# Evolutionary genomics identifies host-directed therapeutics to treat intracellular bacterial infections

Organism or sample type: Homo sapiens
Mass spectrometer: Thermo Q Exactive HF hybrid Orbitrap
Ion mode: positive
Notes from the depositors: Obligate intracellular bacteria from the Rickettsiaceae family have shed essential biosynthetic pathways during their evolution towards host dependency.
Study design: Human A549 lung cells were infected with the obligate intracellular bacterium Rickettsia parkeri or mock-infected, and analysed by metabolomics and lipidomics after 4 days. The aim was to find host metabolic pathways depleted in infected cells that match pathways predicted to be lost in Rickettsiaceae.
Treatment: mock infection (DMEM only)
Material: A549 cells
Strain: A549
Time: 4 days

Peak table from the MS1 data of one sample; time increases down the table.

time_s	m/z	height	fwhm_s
572	509.3632	1.0e6	4
572	671.5037	1.0e6	5
572	441.3000	9.0e5	5
572	882.1887	7.7e5	3
573	399.2528	8.2e5	5
573	220.1749	2.7e6	5
573	911.7598	1.2e6	5
573	892.7927	8.2e5	6
574	1366.9755	3.5e6	6
574	1376.9678	3.4e6	7
574	664.6970	1.6e6	5
574	866.7220	1.6e6	3
574	713.5506	9.2e5	5
574	237.1121	9.0e5	5
574	984.7637	8.3e5	5
574	921.7419	6.5e6	5
574	1457.0205	2.1e6	7
574	926.8174	1.9e6	14
574	224.1756	7.6e5	10
574	1446.9441	7.4e5	5
574	638.6562	1.4e6	35
575	740.6765	5.4e6	5
575	1375.9647	4.0e6	6
575	804.7079	2.8e6	17
575	1503.0987	1.6e6	7
575	1002.8496	1.4e6	15
575	913.8078	1.3e6	9
575	810.7534	8.6e5	5
575	1469.0217	6.4e6	16
575	1397.9447	3.3e6	7
575	988.8332	1.6e6	8
575	1459.0296	1.3e6	8
575	824.7672	9.2e5	5
576	301.7973	1.7e6	8
576	927.8202	1.4e6	13
576	1523.0531	1.2e6	7
576	230.1749	8.9e5	16
576	959.7820	7.3e5	11
576	912.8055	2.2e6	7
576	914.7957	9.6e5	7
576	1052.8634	9.2e5	5
577	850.7854	5.3e6	8
577	837.7742	4.3e6	8
577	830.7232	3.4e6	16
577	1038.8484	1.1e6	5
577	355.0091	1.0e6	8
577	1419.2142	9.9e5	5
577	898.7817	9.4e5	8
577	1064.8636	7.6e5	5
577	575.5037	8.1e6	9
577	805.7112	1.7e6	17
577	354.9949	1.5e6	7
577	1504.1033	1.3e6	6
577	1489.0855	1.2e6	7
577	354.7585	1.2e6	7
577	1524.0584	1.1e6	6
578	822.7479	3.0e6	11
578	354.7441	1.7e6	7
578	1541.3650	1.1e6	5
578	920.8239	8.3e5	8
578	836.7705	7.0e6	8
578	833.7360	5.5e6	9
578	808.7299	1.5e6	8
578	771.6470	1.0e6	10
578	1022.8119	9.0e5	6
578	732.5536	8.5e5	13
578	495.4408	8.3e5	6
578	1009.7989	7.3e5	5
579	521.4566	3.3e6	12
579	760.5847	1.4e6	8
579	493.4252	1.2e6	5
579	849.7732	3.0e6	11
579	603.5344	1.2e6	16
579	548.5035	2.1e6	12
579	1567.3808	1.5e6	7
579	584.5253	7.7e5	17
580	813.6378	8.6e5	9
580	848.7682	5.6e6	13
580	906.7548	4.2e6	9
580	835.7562	1.4e6	11
580	519.4410	9.7e5	9
581	1449.0360	3.2e6	10
581	1427.9947	8.2e6	8
581	1449.9729	5.7e6	8
581	1496.0412	2.0e6	10
581	1569.3878	1.1e6	6
581	361.2480	8.2e5	7
582	821.7366	9.3e6	13
582	859.7513	4.2e6	13
582	301.7932	3.2e6	14
582	831.7264	2.4e6	14
582	601.5192	1.8e6	10
582	1593.3984	1.4e6	8
583	1428.9982	6.6e6	8
583	797.6629	3.5e6	12
583	818.7965	9.2e5	9
584	1529.1172	7.7e5	7
584	547.4722	4.5e6	14
584	1455.0159	2.2e6	9
585	874.7852	5.5e6	12
585	933.7725	1.2e6	12
586	944.7705	9.6e6	14
586	1454.0110	3.0e6	7
586	1409.0137	1.7e6	8
586	839.6537	1.6e6	10
586	573.4880	1.3e6	14
586	880.7187	9.7e5	6
586	857.7420	2.3e6	12
587	823.6785	6.3e6	12
587	1475.9886	2.4e6	7
587	1456.0165	1.6e6	6
587	1023.8820	1.0e6	6
587	970.7860	8.1e6	6
587	1407.0060	4.3e6	7
587	932.7698	1.8e6	10
588	856.7388	3.3e6	16
588	1049.8982	7.6e5	7
588	901.8046	1.9e6	18
588	1439.9846	1.1e6	5
588	1483.0378	8.0e5	7
589	928.8326	1.0e7	18
589	952.8315	3.1e6	6
589	938.8178	2.4e6	5
589	1415.9943	2.1e6	8
590	849.6945	5.4e6	10
590	781.7114	2.6e6	9
590	1437.9747	2.1e6	6
590	574.4916	7.4e5	10
590	1497.0530	5.3e6	11
590	873.6975	1.8e6	5
592	782.7144	7.7e5	10
592	1459.0376	7.1e6	6
592	780.7079	4.4e6	10
593	978.8483	9.6e6	8
593	964.8334	7.3e6	10
593	899.7105	6.5e6	7
593	875.7106	2.2e6	17
593	915.6842	1.3e6	7
593	223.6911	9.1e5	9
593	223.6841	9.0e5	9
593	951.8194	1.5e6	10
593	941.6998	1.5e6	6
594	301.7921	2.6e6	6
594	925.7258	6.7e6	6
594	438.3789	1.1e6	26
594	851.6986	1.0e6	11
595	865.6683	9.8e5	12
595	1399.9624	7.4e5	4
596	807.7270	7.4e6	11
596	1395.0072	6.9e6	6
596	1022.8173	4.3e6	5
596	1485.0527	1.4e6	8
596	230.1953	1.2e6	9
596	230.1879	1.1e6	9
596	1523.0667	8.3e5	8
596	488.4059	8.1e5	21
596	230.4460	7.7e5	9
596	230.4388	7.4e5	9
596	1004.8644	9.4e6	9
596	1425.0368	1.3e6	6
596	958.7864	1.2e6	13
597	997.8050	4.2e6	15
597	1425.9743	2.6e6	8
597	976.8331	2.5e6	10
597	1377.9821	9.4e5	8
597	990.8490	1.0e7	8
597	1403.9955	4.3e6	6
597	951.7426	1.1e6	7
597	778.7278	1.1e6	6
598	900.8000	3.5e6	20
598	961.7978	3.0e6	7
598	914.8179	1.0e7	18
598	996.8016	5.4e6	15
598	882.7548	3.7e6	18
598	1030.8801	2.5e6	8
598	826.7283	2.1e6	5
598	480.2805	8.0e5	14
598	984.8017	7.8e5	8
599	1518.1186	1.2e6	6
599	913.8010	1.1e6	7
599	1016.8650	3.1e6	7
599	753.7161	1.5e6	5
599	1002.8485	9.8e5	7
599	926.8165	3.2e6	10
599	883.7586	2.3e6	18
599	827.7331	1.4e6	5
599	1531.1319	1.4e6	7
599	987.8137	1.3e6	6
600	940.8334	1.0e7	9
600	954.8482	8.6e6	9
600	911.7825	4.1e6	6
600	361.7518	1.4e6	6
600	876.7117	1.4e6	15
600	361.7662	1.2e6	7
600	362.0026	1.2e6	8
600	362.0170	1.0e6	7
600	1517.1162	1.0e6	9
600	1447.8282	8.9e5	6
600	1551.0826	8.3e5	7
600	1451.9882	1.0e7	6
